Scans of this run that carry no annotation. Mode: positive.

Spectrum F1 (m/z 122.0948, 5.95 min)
(105.0672 1.000)
(79.0528 0.152)
(122.0934 0.137)
(94.9068 0.078)
(106.0706 0.063)
(88.0175 0.045)

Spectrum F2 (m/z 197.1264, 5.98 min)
(197.1275 1.000)
(174.9727 0.166)
(111.0422 0.130)
(165.9808 0.091)
(174.9917 0.072)
(126.1295 0.068)
(154.0719 0.065)
(142.1399 0.059)
(161.1211 0.055)
(74.9237 0.036)
(152.1016 0.036)

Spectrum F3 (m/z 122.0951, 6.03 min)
(105.0682 1.000)
(79.0537 0.261)
(122.0962 0.141)

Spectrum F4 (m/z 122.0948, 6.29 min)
(105.0670 1.000)
(122.0954 0.402)
(92.0015 0.121)
(106.8813 0.111)
(98.9360 0.090)

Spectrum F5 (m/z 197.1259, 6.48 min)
(197.1258 1.000)
(169.1368 0.137)
(91.0548 0.133)
(161.9867 0.133)
(171.1350 0.104)
(131.9734 0.096)
(134.0265 0.096)
(174.8960 0.096)
(79.0567 0.088)
(98.0578 0.088)
(175.9905 0.088)
(125.9651 0.080)
(124.1090 0.068)
(151.9380 0.068)

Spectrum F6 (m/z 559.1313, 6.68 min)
(559.1296 1.000)
(208.0275 0.050)
(301.0607 0.046)
(373.0930 0.038)
(269.0491 0.026)
(226.0168 0.024)
(231.0677 0.024)
(335.0452 0.024)
(230.9995 0.021)
(355.0749 0.020)
(358.0587 0.020)
(207.0299 0.019)
(266.8226 0.019)
(533.9119 0.019)
(225.0394 0.018)
(251.0098 0.017)
(288.0122 0.017)
(299.0576 0.017)
(534.1960 0.017)
(192.9959 0.016)
(267.0013 0.016)
(301.2079 0.016)

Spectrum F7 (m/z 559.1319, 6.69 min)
(559.1313 1.000)
(373.0968 0.048)
(223.0635 0.047)
(357.0746 0.043)
(301.2020 0.042)
(356.0783 0.042)
(225.0583 0.040)
(224.0640 0.032)
(259.0741 0.025)
(431.0799 0.025)
(299.0607 0.023)
(300.0584 0.022)
(372.1081 0.022)
(322.1089 0.019)
(355.0669 0.018)
(226.0800 0.017)
(227.0211 0.016)
(451.9376 0.015)
(241.1031 0.014)
(302.2212 0.014)
(127.9628 0.013)
(227.0375 0.013)

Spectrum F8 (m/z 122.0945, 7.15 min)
(105.0679 1.000)
(122.0920 0.220)
(82.0253 0.090)
(103.0478 0.090)
(106.0612 0.043)

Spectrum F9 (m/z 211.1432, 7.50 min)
(192.1044 1.000)
(129.0448 0.970)
(86.1044 0.942)
(169.0729 0.823)
(183.1398 0.647)
(83.0459 0.618)

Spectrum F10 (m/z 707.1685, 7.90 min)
(707.1670 1.000)
(357.0692 0.074)
(563.4971 0.059)
(373.0983 0.043)
(372.1028 0.032)
(446.1268 0.032)
(284.8204 0.029)
(225.0428 0.027)
(564.5040 0.026)
(355.0658 0.025)
(184.8859 0.024)
(267.0042 0.023)
(445.1141 0.022)
(371.1115 0.021)
(301.0585 0.021)
(375.1110 0.021)
(341.0031 0.019)
(356.0778 0.019)
(369.0514 0.019)
(419.0183 0.018)
(282.0537 0.018)
(431.0909 0.017)

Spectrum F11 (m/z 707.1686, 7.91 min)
(707.1671 1.000)
(373.1006 0.080)
(563.5025 0.060)
(372.0962 0.056)
(223.0615 0.051)
(564.5160 0.045)
(355.0614 0.043)
(299.0596 0.042)
(447.1249 0.037)
(268.9747 0.036)
(357.0617 0.036)
(430.0870 0.036)
(297.0833 0.030)
(431.0983 0.030)
(131.0850 0.027)
(445.1022 0.026)
(564.4780 0.026)
(675.2773 0.026)
(704.5018 0.024)
(332.2083 0.023)
(286.0183 0.023)
(693.4588 0.023)

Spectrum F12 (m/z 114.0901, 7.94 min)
(114.0872 1.000)
(89.0054 0.162)
(92.9473 0.143)
(89.9966 0.112)
(86.0582 0.108)
(80.9927 0.089)

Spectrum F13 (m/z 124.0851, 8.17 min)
(124.0866 1.000)
(116.9732 0.058)
(106.0718 0.056)
(84.0767 0.040)
(79.0488 0.036)

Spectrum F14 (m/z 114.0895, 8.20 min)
(114.0891 1.000)
(79.0533 0.147)
(85.9931 0.086)
(102.9415 0.055)

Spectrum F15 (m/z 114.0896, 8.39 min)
(114.0895 1.000)
(89.9991 0.144)
(110.5152 0.075)

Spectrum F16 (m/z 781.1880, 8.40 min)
(781.1895 1.000)
(371.0974 0.126)
(225.0397 0.119)
(373.0992 0.079)
(267.0002 0.066)
(355.0689 0.066)
(299.0626 0.062)
(429.0881 0.061)
(431.0870 0.043)
(359.0296 0.041)
(430.0949 0.041)
(300.0672 0.040)
(210.9106 0.039)
(281.0487 0.039)
(286.0105 0.039)
(374.0979 0.036)
(432.2760 0.034)
(446.1367 0.034)
(554.9199 0.034)
(134.9920 0.032)
(271.2760 0.032)
(284.9977 0.032)

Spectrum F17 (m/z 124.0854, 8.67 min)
(124.0841 1.000)
(83.0603 0.044)

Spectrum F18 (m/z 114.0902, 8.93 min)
(114.0893 1.000)
(89.9995 0.081)
(90.9731 0.053)

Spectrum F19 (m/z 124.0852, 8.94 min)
(124.0866 1.000)
(83.0581 0.126)
(115.9657 0.039)

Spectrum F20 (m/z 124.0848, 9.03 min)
(124.0844 1.000)
(106.0746 0.078)
(84.0433 0.040)
(112.0377 0.040)
(83.0580 0.035)
(106.0214 0.031)

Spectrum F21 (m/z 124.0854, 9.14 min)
(124.0870 1.000)
(106.0713 0.037)
(83.0597 0.031)
(116.9719 0.025)

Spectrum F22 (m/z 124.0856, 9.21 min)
(124.0858 1.000)
(83.0601 0.145)
(115.9581 0.037)

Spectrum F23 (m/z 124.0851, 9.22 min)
(124.0834 1.000)
(83.0590 0.058)
(115.9603 0.019)

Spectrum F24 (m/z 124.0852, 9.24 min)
(124.0845 1.000)
(106.0727 0.043)
(119.9536 0.024)

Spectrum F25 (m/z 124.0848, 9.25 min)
(124.0855 1.000)
(107.0745 0.103)
(107.0521 0.072)

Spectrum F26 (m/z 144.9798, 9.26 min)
(121.9634 1.000)
(131.9622 0.436)
(144.9797 0.165)
(123.9590 0.136)
(133.9575 0.095)
(122.9658 0.053)
(127.9734 0.043)
(100.0766 0.037)

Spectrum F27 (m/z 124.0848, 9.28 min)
(124.0858 1.000)
(83.0592 0.089)
(115.9613 0.069)
(78.0330 0.042)
(102.9416 0.042)
(107.0760 0.042)
(94.0639 0.038)

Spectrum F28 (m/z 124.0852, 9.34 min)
(124.0845 1.000)
(108.0403 0.060)
(106.0701 0.058)
(83.0606 0.034)
(107.9992 0.027)

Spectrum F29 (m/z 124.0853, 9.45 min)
(124.0860 1.000)
(106.0710 0.065)
(79.0551 0.057)
(107.0575 0.040)
(115.9616 0.038)

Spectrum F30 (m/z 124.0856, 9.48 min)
(124.0849 1.000)
(80.0575 0.069)
(78.0386 0.057)
(104.0528 0.052)

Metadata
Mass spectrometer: maXis
Run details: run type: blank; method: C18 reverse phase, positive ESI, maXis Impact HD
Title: HMP cultures full set
